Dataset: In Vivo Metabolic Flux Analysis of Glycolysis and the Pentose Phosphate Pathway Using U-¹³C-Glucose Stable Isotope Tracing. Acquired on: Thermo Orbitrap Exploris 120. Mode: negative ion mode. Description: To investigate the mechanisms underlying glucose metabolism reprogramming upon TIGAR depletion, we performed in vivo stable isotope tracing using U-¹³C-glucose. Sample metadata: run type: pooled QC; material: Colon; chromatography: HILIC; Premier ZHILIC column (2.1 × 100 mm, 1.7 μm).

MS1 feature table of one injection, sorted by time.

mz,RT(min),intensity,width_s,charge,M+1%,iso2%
71.876,3.72,1.2e6,4,-,-,-
944.803,3.72,9.0e5,4,1,19,-
686.811,3.72,8.1e5,12,-,-,-
132.946,3.72,4.2e5,7,-,-,-
408.911,3.72,3.7e5,13,-,-,-
93.649,3.72,3.4e5,4,-,-,-
187.001,3.72,2.9e5,6,-,-,-
139.976,3.72,2.7e5,3,-,-,-
632.861,3.72,2.7e5,4,-,-,-
436.906,3.72,2.4e5,5,-,-,-
258.964,3.72,2.1e5,2,-,-,-
730.838,3.72,1.9e5,4,-,-,-
606.863,3.72,1.8e5,7,-,-,-
104.535,3.72,1.8e5,3,-,-,-
88.237,3.72,1.8e5,2,-,-,-
71.987,3.72,1.8e5,3,-,-,-
454.918,3.73,1.6e6,4,1,12,-
201.071,3.73,1.5e6,3,-,-,-
552.895,3.73,1.4e6,4,1,16,-
846.827,3.73,1.3e6,4,1,26,26
356.940,3.73,1.1e6,4,-,-,-
82.762,3.73,6.8e5,4,-,-,-
338.929,3.73,4.4e5,4,-,-,-
82.984,3.73,3.1e5,4,-,-,-
430.930,3.73,3.0e5,12,-,-,-
534.883,3.73,2.1e5,4,-,-,-
93.870,3.73,2.1e5,4,-,-,-
588.834,3.73,5.3e5,14,-,-,-
506.888,3.73,3.7e5,12,-,-,-
398.977,3.73,1.9e5,9,-,-,-
786.786,3.74,4.7e5,12,-,-,-
590.832,3.74,3.4e5,12,-,-,-
823.835,3.74,1.9e5,7,1,70,-
980.742,3.75,4.7e5,9,-,-,-
982.740,3.75,3.4e5,9,-,-,-
530.905,3.75,3.3e5,11,-,-,-
431.928,3.76,9.8e5,12,1,24,-
784.788,3.76,7.0e5,12,-,-,-
112.052,3.77,4.7e5,19,-,-,-
630.902,3.77,3.7e5,11,-,-,-
529.905,3.78,9.4e5,12,-,-,-
688.809,3.78,4.1e5,13,-,-,-
96.020,3.78,3.3e5,2,-,-,-
161.022,3.78,3.2e5,1,-,-,-
135.042,3.78,3.1e5,2,-,-,-
604.865,3.78,2.8e5,13,1,20,-
80.002,3.78,2.7e5,1,-,-,-
146.035,3.78,2.6e5,4,-,-,-
121.016,3.78,2.4e5,2,-,-,-
119.024,3.78,2.2e5,1,-,-,-
93.021,3.79,1.3e6,1,-,-,-
336.971,3.79,7.6e5,8,1,10,18
333.950,3.79,7.1e5,14,-,-,-
434.948,3.79,6.5e5,8,-,-,-
882.764,3.79,6.0e5,11,1,26,-
238.994,3.79,5.0e5,7,-,-,-
145.027,3.79,4.3e5,2,-,-,-
160.038,3.79,4.3e5,1,-,-,-
532.925,3.79,3.6e5,7,-,-,-
84.991,3.79,3.2e5,1,-,-,-
144.032,3.79,2.4e5,3,-,-,-
118.016,3.79,2.3e5,2,-,-,-
133.027,3.79,2.3e5,2,-,-,-
433.926,3.79,2.0e5,9,-,-,-
419.064,3.79,2.9e5,3,-,-,-
195.044,3.80,3.3e5,3,-,-,-
332.953,3.81,3.5e5,16,-,-,-
205.072,3.82,5.8e5,4,1,10,-
423.091,3.82,2.4e5,4,1,14,-
303.049,3.82,3.1e5,3,-,-,-
483.112,3.82,2.4e5,4,1,18,-
105.019,3.83,3.2e5,2,-,-,-
115.051,3.83,2.6e5,4,-,-,-
211.082,3.86,4.4e5,4,-,-,-
396.218,3.86,3.4e5,13,1,28,-
105.019,3.87,7.4e5,2,-,-,-
102.056,3.87,4.8e5,3,-,-,-
221.031,3.87,3.9e5,6,-,-,-
161.022,3.87,2.8e5,2,-,-,-
145.027,3.87,2.7e5,2,-,-,-
160.038,3.87,2.1e5,2,-,-,-
118.016,3.87,2.0e5,2,-,-,-
146.035,3.87,1.8e5,2,-,-,-
135.042,3.87,1.8e5,2,-,-,-
119.017,3.88,3.8e5,9,-,-,-
327.130,3.88,1.9e5,3,-,-,-
242.044,3.89,1.2e6,3,1,6,-
201.124,3.89,8.5e5,3,1,11,-
190.108,3.89,1.7e5,6,-,-,-
173.057,3.89,7.0e5,3,1,9,-
204.124,3.89,5.0e5,11,-,-,-
164.093,3.89,2.4e5,7,-,-,-
87.009,3.90,3.8e5,4,-,-,-
237.092,3.90,1.9e5,5,-,-,-
124.007,3.91,3.9e5,3,-,-,-
98.949,3.92,2.6e5,7,-,-,-
137.036,3.92,2.1e5,11,-,-,-
191.984,3.93,4.7e5,15,-,-,-
112.052,3.93,4.5e5,8,-,-,-
441.203,3.93,4.3e5,16,1,27,-
